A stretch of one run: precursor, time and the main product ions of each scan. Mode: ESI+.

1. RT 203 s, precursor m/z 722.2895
80.9149:10 86.0986:10 188.0280:9 231.0611:9 248.0849:15 251.1108:8 279.0918:8 358.2910:8 372.0996:100 373.1018:27 374.0944:14 407.1875:9 411.1521:8 412.1445:8 430.0479:8 431.3145:9 524.2218:8 540.1022:8 549.1301:10 594.0051:9 624.1308:8 687.9933:10

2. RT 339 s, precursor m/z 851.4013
80.9473:7 180.0276:7 184.0764:15 281.1726:9 321.0522:7 328.1652:9 339.2811:7 411.0203:7 419.2343:9 437.1933:100 437.2894:8 438.1982:51 439.1974:7 513.8923:8 520.8875:6 582.8192:6 618.8394:6 628.9439:8 743.8658:9 771.9064:7 808.0146:9 812.0256:7

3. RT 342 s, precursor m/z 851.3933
135.0002:10 140.0636:7 151.0117:7 184.0720:6 196.8633:7 199.9856:10 213.8264:7 219.0968:7 230.0621:8 273.0547:7 368.9161:8 434.9347:8 437.1941:100 438.1984:27 470.2413:7 478.2241:8 540.9251:6 689.9607:7 704.6429:6 727.0392:8 774.1821:7 798.2048:7

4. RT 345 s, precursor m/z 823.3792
168.0363:13 233.0477:13 265.9792:11 298.8725:16 306.1471:12 306.2585:13 311.0046:11 330.1553:10 351.1436:14 376.9818:11 406.9028:11 409.1721:17 409.4250:11 411.1725:15 414.9785:11 437.1942:100 437.2884:11 438.1949:35 498.9720:18 538.9202:12 628.8278:13 704.9488:13

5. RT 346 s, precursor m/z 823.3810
176.0645:11 204.0487:14 227.1737:9 252.9099:11 373.1553:12 399.6814:11 399.8523:11 409.1714:20 410.2021:10 419.0181:11 437.1944:100 437.6880:13 438.2038:35 439.2094:15 440.7878:9 516.0074:12 649.0936:9 664.9147:10 688.6668:13 688.9329:12 755.9937:12 765.0504:11

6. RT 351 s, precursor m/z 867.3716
437.1963:3 453.1688:100 453.2261:4 454.1726:31 455.1691:10 456.1688:2

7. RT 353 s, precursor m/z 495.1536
125.0956:10 173.0103:8 203.0194:12 226.9614:15 233.0876:9 254.8010:9 258.0768:9 303.1183:7 305.0392:9 311.2543:8 334.9594:7 337.1058:10 350.6789:8 373.7857:11 436.9859:7 437.1960:100 438.0171:7 438.1980:9 439.1203:8 439.1938:11 446.6507:7 476.1752:7

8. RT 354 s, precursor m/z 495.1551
114.0367:6 121.0971:7 143.0011:7 158.8478:9 162.0533:8 287.9398:8 300.2771:9 303.1327:6 311.2543:6 321.0273:7 382.9424:7 397.0157:8 405.1653:8 437.1955:100 438.0839:7 438.1255:7 438.1929:40 438.2628:12 439.2038:6 439.7248:5 444.2887:12 446.7896:4

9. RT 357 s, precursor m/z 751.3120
119.0929:9 136.0140:6 147.1432:8 176.0594:6 184.8364:6 218.0920:6 222.8887:7 255.8175:6 278.1739:6 336.1248:6 337.1051:30 338.1031:11 408.9755:6 436.8779:6 437.1975:100 437.2543:7 438.1998:26 439.2037:10 455.2146:6 523.8635:9 552.7662:6 580.6425:7

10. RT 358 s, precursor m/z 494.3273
86.1000:18 124.9982:33 134.0597:11 150.8435:9 154.9484:11 162.9249:9 179.0553:9 184.0721:100 185.0766:11 235.9462:12 267.1450:8 285.0358:10 311.2645:14 313.1158:9 337.0985:9 357.0999:10 366.8882:11 379.0194:8 437.1974:31 438.2031:21 439.1309:10 440.2208:9

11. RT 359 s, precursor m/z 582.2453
140.0638:9 167.0769:10 244.0144:5 265.0663:9 289.0674:9 302.8212:11 319.0782:11 325.2080:9 336.7665:7 337.1131:9 349.8938:11 405.1931:5 407.1763:6 426.9337:9 432.8691:8 437.1950:100 438.2004:27 439.1037:6 439.2029:7 440.9092:9 443.4341:8 444.2801:8

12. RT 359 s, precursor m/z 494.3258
81.0707:13 86.0942:11 124.9981:31 136.9289:13 167.1385:11 181.0371:11 184.0727:100 185.0778:32 189.9796:10 195.9664:10 260.1246:14 272.0835:10 284.8813:11 294.9680:11 303.1232:12 311.2632:11 347.1140:14 374.1969:11 409.9326:11 423.2570:10 437.1968:46 439.1969:11

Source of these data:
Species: Homo sapiens
Instrument: maXis
Method: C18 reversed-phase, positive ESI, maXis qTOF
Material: mouth rinse
Study: Cross Sectional CF Sputum Samples
